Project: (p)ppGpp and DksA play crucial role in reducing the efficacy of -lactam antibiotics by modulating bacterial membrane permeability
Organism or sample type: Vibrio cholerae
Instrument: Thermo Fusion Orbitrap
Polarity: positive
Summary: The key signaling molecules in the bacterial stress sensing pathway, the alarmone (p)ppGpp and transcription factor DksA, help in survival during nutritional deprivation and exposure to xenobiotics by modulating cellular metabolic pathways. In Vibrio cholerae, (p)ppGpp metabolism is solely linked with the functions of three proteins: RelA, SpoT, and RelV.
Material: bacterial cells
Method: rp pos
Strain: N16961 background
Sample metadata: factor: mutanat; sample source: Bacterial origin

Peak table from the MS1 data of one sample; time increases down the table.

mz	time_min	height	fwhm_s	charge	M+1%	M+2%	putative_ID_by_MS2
287.2217	10.62	5.6e4	9	-	-	-
304.2483	10.62	4.9e4	7	-	-	-
483.2718	10.62	4.5e4	9	1	25	-
505.2535	10.62	4.0e4	7	-	-	-
284.2948	10.65	3.1e5	7	1	20	-
293.2086	10.65	9.7e4	7	-	-	-
259.2057	10.68	1.0e5	7	-	-	-
698.4996	10.71	3.7e4	19	1	45	-
688.4915	10.74	5.7e6	18	1	42	-
710.4729	10.74	1.8e5	21	1	41	-
228.2322	10.74	5.1e4	7	-	-	-
399.3582	10.77	1.1e6	5	1	25	-
364.2612	10.77	3.9e5	5	1	19	-
438.5034	10.77	6.3e4	14	1	35	-
371.2582	10.77	5.2e4	9	-	-	-
664.4915	10.80	1.3e7	23	1	39	9	PE 30:0, C35H70NO8P [M+H]+
686.4732	10.80	4.2e5	25	1	45	-	C35H70NO8P [M+Na]+
363.7228	10.80	8.1e4	18	2	38	-
299.2581	10.80	6.3e4	11	1	23	-
321.2399	10.80	4.5e4	12	-	-	-
303.2319	10.80	4.2e4	11	-	-	-
351.7228	10.83	2.2e5	23	2	36	-
283.2632	10.83	8.2e4	12	1	17	-
359.7471	10.83	6.6e4	19	2	47	-
683.4647	10.83	4.6e4	16	2	64	-
485.2897	10.83	4.1e4	12	-	-	-
507.2718	10.83	3.6e4	5	-	-	-
366.3731	10.86	4.9e4	14	1	31	-
463.3030	10.89	7.0e4	9	-	-	-
502.3739	10.89	5.8e4	9	-	-	-
328.2847	10.89	5.3e4	9	-	-	-
419.2769	10.89	4.9e4	7	-	-	-
458.3476	10.89	4.6e4	9	-	-	-
662.4760	10.92	1.6e6	16	1	38	-
634.4529	10.92	8.8e4	9	1	39	-
590.4264	10.92	8.7e4	9	1	34	-
546.4002	10.92	8.4e4	9	1	33	-
507.3293	10.92	7.7e4	9	1	28	-
702.5073	10.92	7.6e4	25	1	43	-
551.3556	10.92	7.5e4	9	-	-	-
595.3820	10.92	7.5e4	7	1	36	-
639.4083	10.92	6.7e4	9	1	33	-
678.4794	10.92	6.6e4	9	1	38	-
684.4574	10.92	5.8e4	16	1	35	-
683.4339	10.92	4.6e4	9	-	-	-
727.4609	10.92	4.2e4	9	1	39	-
766.5326	10.92	3.6e4	9	-	-	-
261.2213	10.95	6.2e4	27	1	15	-
692.5230	10.98	1.6e6	20	1	42	10	PE 32:0, C37H74NO8P [M+H]+
523.4722	10.98	2.5e5	53	1	36	8	C33H63O4+
714.5057	10.98	8.1e4	16	1	41	-
589.4805	10.98	8.0e4	21	1	37	-
371.1628	10.98	5.8e4	14	1	18	-
256.2635	11.01	5.5e5	11	1	17	-
429.3188	11.01	1.3e5	9	-	-	-
428.3372	11.01	1.1e5	7	1	29	-
349.1809	11.01	1.1e5	14	1	21	-
310.3105	11.01	1.0e5	7	-	-	-
584.5251	11.01	9.4e4	20	1	39	-
717.4678	11.01	8.9e4	44	1	44	-
424.3634	11.01	7.6e4	9	-	-	-
695.4857	11.01	6.0e4	20	1	41	-
712.5123	11.01	6.0e4	16	1	42	-
640.6244	11.01	4.3e4	23	1	44	-
450.3190	11.01	4.0e4	5	-	-	-
365.7389	11.01	3.6e4	20	2	51	-
512.4158	11.04	1.8e5	9	1	29	-	C26H58NO8+
730.5380	11.04	1.8e5	23	1	46	-	PE 35:2, C40H76NO8P [M+H]+
496.3399	11.04	1.7e5	7	1	26	-	LPC 16:0, C24H50NO7P [M+H]+
480.3086	11.04	1.6e5	7	1	25	-
600.4684	11.04	1.2e5	7	-	-	-
547.4722	11.04	9.9e4	28	1	38	-
336.3262	11.04	6.0e4	7	-	-	-
736.5115	11.04	4.3e4	20	-	-	-
610.5403	11.04	4.0e4	23	1	37	-
562.4008	11.04	3.8e4	16	-	-	-
454.2930	11.07	3.2e6	7	1	23	-	LPE 16:0, C21H44NO7P [M+H]+
313.2738	11.07	4.3e4	28	-	-	-
219.1744	11.07	3.5e4	9	-	-	-
352.3211	11.10	4.1e4	9	-	-	-
381.2976	11.10	3.6e4	7	-	-	-
338.3419	11.13	6.8e6	9	1	23	3	C22H44NO+
360.3238	11.13	6.3e5	7	1	26	-
675.6761	11.13	2.0e5	7	1	44	-	C44H87N2O2+
416.3558	11.13	1.2e5	9	1	25	-
704.5231	11.13	6.5e4	53	-	-	-
653.5828	11.13	4.8e4	20	1	48	-
284.2949	11.16	1.2e6	20	1	21	2	C18H38NO+
385.2925	11.16	2.5e5	5	-	-	-
537.3949	11.16	2.3e5	23	-	-	-
515.4130	11.16	1.7e5	52	1	31	6
341.2663	11.16	1.5e5	7	-	-	-
380.3372	11.16	1.3e5	5	-	-	-
363.3106	11.16	1.2e5	5	-	-	-
605.4234	11.16	1.2e5	9	1	35	-
644.4943	11.16	1.2e5	7	1	31	-
649.4498	11.16	9.7e4	7	1	30	-
319.2844	11.16	9.5e4	7	-	-	-
336.3110	11.16	7.2e4	11	-	-	-
693.4772	11.16	5.9e4	7	1	37	-
732.5453	11.16	5.5e4	16	1	35	34
738.5055	11.16	4.9e4	20	1	36	-
680.4867	11.16	4.8e4	9	1	35	-
601.4719	11.16	4.7e4	7	-	-	-
627.4673	11.16	4.0e4	7	1	34	-
429.3189	11.19	2.8e5	7	1	22	-
473.3451	11.19	2.2e5	7	1	26	-
468.3897	11.19	1.8e5	7	1	27	-
556.4420	11.19	1.8e5	9	1	28	-
517.3712	11.19	1.7e5	7	1	26	-
424.3634	11.19	1.7e5	7	1	20	-
561.3975	11.19	1.4e5	9	-	-	-
407.3371	11.19	9.1e4	7	1	23	-
451.3631	11.19	8.4e4	7	1	28	-
495.3894	11.19	7.1e4	7	-	-	-
539.4155	11.19	6.1e4	7	1	24	-
583.4421	11.19	4.9e4	7	-	-	-
480.3087	11.22	1.2e6	7	1	25	-	LPE 18:1, C23H46NO7P [M+H]+
660.4599	11.22	2.1e5	11	1	39	-	PE 30:2, C35H66NO8P [M+H]+
596.5979	11.24	1.9e6	20	1	42	8	C38H78NO3+
712.4886	11.27	7.1e5	28	1	41	-
678.4716	11.27	4.0e4	11	1	47	-
685.7107	11.27	3.7e4	20	-	-	-
695.3539	11.27	3.6e4	20	-	-	-
372.7168	11.30	8.0e4	28	-	-	-
701.9934	11.30	6.2e4	23	2	46	-
702.5344	11.30	4.2e4	11	-	-	-
717.9671	11.30	4.1e4	21	1	43	-
393.2402	11.30	4.0e4	7	-	-	-
526.4315	11.33	1.9e5	11	1	29	4	C27H60NO8+
487.3606	11.33	1.9e5	11	1	27	-
443.3344	11.33	1.8e5	11	1	26	-
482.4052	11.33	1.8e5	11	1	26	-	C25H56NO7+
570.4578	11.33	1.4e5	11	1	34	-	C29H64NO9+
531.3869	11.33	1.4e5	12	1	30	-
438.3790	11.33	1.3e5	11	1	21	-
575.4130	11.33	1.2e5	11	1	32	6
614.4842	11.33	1.0e5	11	1	30	-
465.3788	11.33	8.2e4	11	1	32	-
619.4389	11.33	8.0e4	11	1	31	8
399.3082	11.33	7.3e4	9	1	27	-
658.5109	11.33	7.1e4	11	1	32	-
509.4049	11.33	6.1e4	9	1	32	-
394.3528	11.33	5.3e4	9	1	22	-
377.3262	11.33	5.0e4	7	-	-	-
553.4310	11.33	4.9e4	11	1	31	-
663.4655	11.33	3.9e4	9	-	-	-
457.3136	11.33	3.8e4	7	-	-	-
597.4579	11.33	3.6e4	11	-	-	-
421.3525	11.36	5.9e4	9	1	25	-
413.2875	11.36	4.1e4	9	-	-	-
291.1955	11.36	3.7e4	9	-	-	-
690.5073	11.39	2.5e7	25	1	41	10
427.3895	11.39	4.3e5	7	1	26	-
701.4922	11.39	5.5e4	25	-	-	-
364.7307	11.42	5.7e5	32	2	42	-
256.2636	11.42	2.3e5	7	-	-	-	Palmitamide, C16H33NO [M+H]+
709.4803	11.42	1.8e5	23	2	88	-
356.7419	11.42	1.7e5	28	2	53	-
356.3524	11.42	1.2e5	9	1	27	-
690.7304	11.42	3.8e4	21	1	42	-
670.4683	11.45	4.5e4	11	1	47	-
662.4757	11.48	9.0e5	16	1	37	6
625.5515	11.48	3.1e5	14	1	39	9
714.4951	11.48	6.3e4	30	-	-	-
732.5168	11.48	4.6e4	16	1	45	-
494.3243	11.51	5.5e4	7	-	-	-
419.2559	11.51	3.5e4	9	-	-	-
437.2665	11.51	3.4e4	9	-	-	-
259.2057	11.54	1.2e5	14	1	19	-
336.3261	11.54	5.1e4	9	-	-	-
344.2618	11.54	3.3e4	20	-	-	-
746.5696	11.57	6.7e4	55	1	48	-
719.4860	11.57	3.8e4	34	-	-	-
719.5413	11.60	3.2e5	28	1	24	6
532.4395	11.60	2.4e5	53	1	33	5
722.4877	11.60	1.1e5	21	2	98	-
538.3983	11.60	7.7e4	28	1	17	-
741.4682	11.60	4.3e4	30	-	-	-
228.2322	11.63	1.8e5	7	-	-	-
101.0962	11.63	1.6e5	82	-	-	-	C6H13O+
339.1843	11.63	6.1e4	5	-	-	-
504.8505	11.63	5.5e4	5	2	47	-
738.5275	11.66	1.7e5	29	1	43	-	C38H73O10P [M+NH4]+
547.4582	11.66	1.3e5	9	1	36	-	C32H59N4O3+
87.0806	11.66	1.1e5	101	-	-	-
552.4136	11.66	9.6e4	9	1	32	-
530.4316	11.66	6.0e4	9	1	35	-
716.5229	11.69	9.0e6	25	1	44	10	PE 34:2, C39H74NO8P [M+H]+
743.4833	11.69	2.9e5	29	1	42	-	C38H73O10P [M+Na]+
739.5076	11.69	2.2e5	23	1	14	-
353.2663	11.69	1.4e5	9	-	-	-
282.2792	11.69	1.2e5	9	-	-	-
769.4991	11.69	1.2e5	27	1	39	-	C40H75O10P [M+Na]+
764.5437	11.69	8.9e4	27	1	41	16
378.7466	11.69	5.2e4	23	-	-	-
738.4878	11.69	3.7e4	21	2	61	-
331.2843	11.69	3.6e4	9	-	-	-
391.2844	11.72	6.1e5	11	1	26	3
413.2663	11.72	3.7e5	9	1	23	-
